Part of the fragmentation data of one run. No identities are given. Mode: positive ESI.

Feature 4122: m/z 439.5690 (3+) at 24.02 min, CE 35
dominant (50-100%) | 427.7457
intermediate (15-50%) | 411.7430 421.7292
minor (0-15%) | 385.7942 429.9310

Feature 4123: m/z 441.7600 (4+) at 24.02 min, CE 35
dominant (50-100%) | 549.9387
intermediate (15-50%) | 412.7057 506.8700
minor (0-15%) | 426.0080 430.3544 433.2483 544.2468

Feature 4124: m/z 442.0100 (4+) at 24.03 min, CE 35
dominant (50-100%) | 550.0223
intermediate (15-50%) | 412.7702 506.9740
minor (0-15%) | 425.9661 430.6826 433.2705 544.3953

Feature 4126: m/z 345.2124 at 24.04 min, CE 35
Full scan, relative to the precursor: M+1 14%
dominant (50-100%) | 213.0010 214.1207
intermediate (15-50%) | 132.9261
minor (0-15%) | 133.9477 185.0409 186.0562 313.3352

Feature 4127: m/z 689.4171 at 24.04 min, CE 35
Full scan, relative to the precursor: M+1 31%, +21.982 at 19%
dominant (50-100%) | 345.1573
minor (0-15%) | 213.1062

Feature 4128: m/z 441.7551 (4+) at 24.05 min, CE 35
dominant (50-100%) | 549.9204
intermediate (15-50%) | 412.6639 506.9088
minor (0-15%) | 426.0346 430.5576 433.1977 544.2534

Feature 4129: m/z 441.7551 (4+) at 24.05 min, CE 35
dominant (50-100%) | 550.0183
intermediate (15-50%) | 412.7617 507.0122
minor (0-15%) | 430.7364 433.1398 544.3037

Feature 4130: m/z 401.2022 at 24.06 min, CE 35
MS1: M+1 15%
dominant (50-100%) | 302.2319
intermediate (15-50%) | 196.9320
minor (0-15%) | 169.0115 169.9851 205.0888 254.1486 383.2482

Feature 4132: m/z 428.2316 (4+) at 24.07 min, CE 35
dominant (50-100%) | 391.9521 489.9134 565.3173
intermediate (15-50%) | 380.7401 384.9156 417.1910 522.2911 528.0193
minor (0-15%) | 244.1296 379.9686 385.5801 396.2630 412.6542 419.7407 464.2215 484.2237 507.3616 509.6219 516.4243 527.3022 556.4629 559.1891 569.0215

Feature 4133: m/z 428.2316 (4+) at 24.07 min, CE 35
dominant (50-100%) | 392.0019 489.9600 565.2479
intermediate (15-50%) | 384.9943 417.1841 522.4169 528.0432
minor (0-15%) | 379.6975 380.4389 396.3147 412.8017 419.7548 431.8904 456.5202 464.3408 483.9947 527.2907 565.9205 568.8647 569.5182

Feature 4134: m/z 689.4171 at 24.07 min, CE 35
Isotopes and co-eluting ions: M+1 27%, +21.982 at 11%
dominant (50-100%) | 345.1736
minor (0-15%) | 213.0240

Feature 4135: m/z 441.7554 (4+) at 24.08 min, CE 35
dominant (50-100%) | 550.0291
intermediate (15-50%) | 412.8115 507.0190
minor (0-15%) | 426.0583 433.1526 544.4686

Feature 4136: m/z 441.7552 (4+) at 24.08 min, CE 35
dominant (50-100%) | 549.9628
intermediate (15-50%) | 412.7101 506.8857
minor (0-15%) | 426.0966 430.7236 544.2798

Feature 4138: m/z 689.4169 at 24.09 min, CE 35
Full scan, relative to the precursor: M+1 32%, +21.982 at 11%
dominant (50-100%) | 345.2297
minor (0-15%) | 213.0900

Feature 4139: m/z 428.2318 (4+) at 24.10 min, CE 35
dominant (50-100%) | 392.0341 489.9234 565.3359
intermediate (15-50%) | 384.9325 417.1845 522.2304 527.9672
minor (0-15%) | 244.2147 379.9428 380.7486 385.7470 396.3085 412.8121 419.8301 431.8263 452.1650 464.4390 507.1468 509.4809 556.3911 568.9727

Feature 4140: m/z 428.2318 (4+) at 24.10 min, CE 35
dominant (50-100%) | 490.0379
intermediate (15-50%) | 384.8996 392.0396 417.1255 522.2912 528.0248 565.3517
minor (0-15%) | 244.1131 379.9949 380.8947 385.7810 396.1866 419.7068 456.5722 464.1425 484.0562 516.3235 559.5844 569.1074 734.2783

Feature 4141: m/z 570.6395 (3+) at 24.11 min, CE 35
dominant (50-100%) | 512.9364 734.2701
intermediate (15-50%) | 509.5735 522.1329 647.2203 725.3245
minor (0-15%) | 244.1107 452.5206 507.1364 516.3266 521.3591 556.4854 559.1605 675.3731 693.4788 735.1961 774.5328

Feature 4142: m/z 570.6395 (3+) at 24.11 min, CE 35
dominant (50-100%) | 513.0052 734.2980
intermediate (15-50%) | 509.5735 521.3461 522.2914 647.2726 725.2873
minor (0-15%) | 244.1244 464.2110 507.1679 516.4239 559.3135 648.0958 675.4805 693.3849 726.1917 735.1339

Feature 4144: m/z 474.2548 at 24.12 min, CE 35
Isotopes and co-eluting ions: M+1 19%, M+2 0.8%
dominant (50-100%) | 246.1216 342.0800 456.1792
intermediate (15-50%) | 229.0453 324.1092 439.2150
minor (0-15%) | 228.2908 438.1445 457.3318

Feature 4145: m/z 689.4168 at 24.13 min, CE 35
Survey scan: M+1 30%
dominant (50-100%) | 345.1437
intermediate (15-50%) | 346.2373
minor (0-15%) | 212.9922

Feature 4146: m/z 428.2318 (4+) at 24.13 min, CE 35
dominant (50-100%) | 489.9112 527.9757 565.3421
intermediate (15-50%) | 384.9523 391.9552 417.1692 522.3448
minor (0-15%) | 244.1892 367.6715 380.0193 380.7550 385.7533 396.0207 419.7014 483.8835 507.1018 556.3090 559.1977 568.8557

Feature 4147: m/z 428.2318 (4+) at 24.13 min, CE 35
dominant (50-100%) | 392.0043 489.9526 528.0054 565.3101
intermediate (15-50%) | 385.0108 417.1780 522.3349
minor (0-15%) | 227.1600 244.2177 379.7776 380.6572 385.8010 396.2573 412.7602 419.7823 431.7670 456.4788 484.0448 501.0268 507.1174 516.3104 556.3298 569.1900

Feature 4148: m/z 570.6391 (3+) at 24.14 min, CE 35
dominant (50-100%) | 512.9042 734.2481
intermediate (15-50%) | 509.5132 521.3755 522.1430 647.2439 725.2643
minor (0-15%) | 244.1988 452.4291 464.2584 507.1204 516.3206 559.2475 675.4324 693.4079

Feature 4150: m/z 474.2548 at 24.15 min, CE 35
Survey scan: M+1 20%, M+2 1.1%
dominant (50-100%) | 246.1737 342.0742 456.2171
intermediate (15-50%) | 229.1219 324.0691
minor (0-15%) | 228.2276 296.0529 438.1659 439.2645 457.3273

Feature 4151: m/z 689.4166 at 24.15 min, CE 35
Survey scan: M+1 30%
dominant (50-100%) | 345.1220
intermediate (15-50%) | 346.2133
minor (0-15%) | 212.9881

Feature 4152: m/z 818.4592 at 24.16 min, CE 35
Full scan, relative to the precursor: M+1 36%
dominant (50-100%) | 474.2006
minor (0-15%) | 540.1544 543.3024 557.4161 617.3477 713.2037 719.5507 745.0478 786.5212 799.8452

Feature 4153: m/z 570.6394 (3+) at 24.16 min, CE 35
dominant (50-100%) | 512.9357 734.2065
intermediate (15-50%) | 509.6044 521.3798 522.1154 647.1841 725.0792
minor (0-15%) | 244.1328 507.1653 556.2330 559.3355 648.0992 675.3832 693.5003 725.7490 735.0074 774.6622

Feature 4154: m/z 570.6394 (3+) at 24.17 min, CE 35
dominant (50-100%) | 512.9949 734.0110 734.7042
intermediate (15-50%) | 244.1421 509.5608 521.3566 522.2795 647.2444 725.3426
minor (0-15%) | 452.6195 464.1579 489.8464 507.0601 516.3208 556.2608 559.1748 561.5172 648.1111 675.5091 677.4944 693.4262 726.0110

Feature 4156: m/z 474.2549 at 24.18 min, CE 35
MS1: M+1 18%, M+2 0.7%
dominant (50-100%) | 246.1057 342.0879 456.1736
intermediate (15-50%) | 229.1454 324.1267
minor (0-15%) | 297.1463 438.2386 439.2781 457.2249

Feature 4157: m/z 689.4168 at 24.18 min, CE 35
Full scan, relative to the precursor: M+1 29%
dominant (50-100%) | 345.1704
minor (0-15%) | 213.0903 346.2009

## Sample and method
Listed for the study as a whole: food metagenome, blank sample
Acquired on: LTQ-FT (Thermo Fisher Scientific)
Sample: food: Cheeses (processed); organism: food metagenome
Project: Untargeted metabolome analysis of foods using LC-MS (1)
